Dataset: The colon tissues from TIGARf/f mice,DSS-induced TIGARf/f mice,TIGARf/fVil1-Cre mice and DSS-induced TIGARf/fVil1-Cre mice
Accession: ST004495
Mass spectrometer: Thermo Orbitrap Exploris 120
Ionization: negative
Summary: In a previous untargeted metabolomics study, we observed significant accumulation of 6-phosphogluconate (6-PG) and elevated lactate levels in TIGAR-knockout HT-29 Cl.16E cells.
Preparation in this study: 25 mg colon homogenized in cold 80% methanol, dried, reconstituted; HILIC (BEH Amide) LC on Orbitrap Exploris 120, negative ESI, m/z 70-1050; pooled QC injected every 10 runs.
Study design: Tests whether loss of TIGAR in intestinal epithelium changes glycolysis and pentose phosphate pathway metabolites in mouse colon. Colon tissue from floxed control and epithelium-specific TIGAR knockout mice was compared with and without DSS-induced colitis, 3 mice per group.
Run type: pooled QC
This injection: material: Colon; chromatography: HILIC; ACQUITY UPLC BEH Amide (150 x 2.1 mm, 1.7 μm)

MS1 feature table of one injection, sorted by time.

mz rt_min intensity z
651.3754 0.98 1.1e5 -
580.1169 0.98 1.1e5 -
448.0641 0.98 7.0e4 -
486.3181 0.98 6.4e4 -
557.1774 0.99 2.2e5 -
730.4643 0.99 2.0e5 -
750.1262 0.99 1.4e5 1
412.1197 0.99 1.1e5 -
507.0303 0.99 9.5e4 -
475.3436 0.99 8.9e4 -
747.5348 0.99 8.8e4 -
675.3158 0.99 6.8e4 -
491.1481 0.99 6.4e4 -
481.1234 1.00 1.4e5 -
566.1013 1.00 7.7e4 -
509.2868 1.00 6.0e4 -
623.3440 1.00 5.6e4 -
461.3630 1.00 5.0e4 -
802.5018 1.00 4.6e4 -
582.0755 1.00 4.6e4 -
597.3794 1.00 4.3e4 -
667.0523 1.00 3.8e4 -
691.4721 1.00 3.8e4 -
560.1523 1.00 3.7e4 -
815.2799 1.00 3.0e4 -
421.2247 1.00 3.0e4 -
497.0974 1.00 2.3e4 -
399.2351 1.00 2.1e4 -
506.2129 1.02 2.2e5 -
676.1070 1.02 1.5e5 -
631.3110 1.02 1.3e5 -
524.2765 1.02 1.1e5 -
563.2351 1.02 8.9e4 -
571.4735 1.02 8.5e4 1
635.2175 1.02 6.7e4 -
477.3574 1.02 5.5e4 -
428.3377 1.02 3.8e4 -
778.5024 1.02 3.0e4 -
557.3362 1.03 2.3e5 -
889.2187 1.03 2.2e5 -
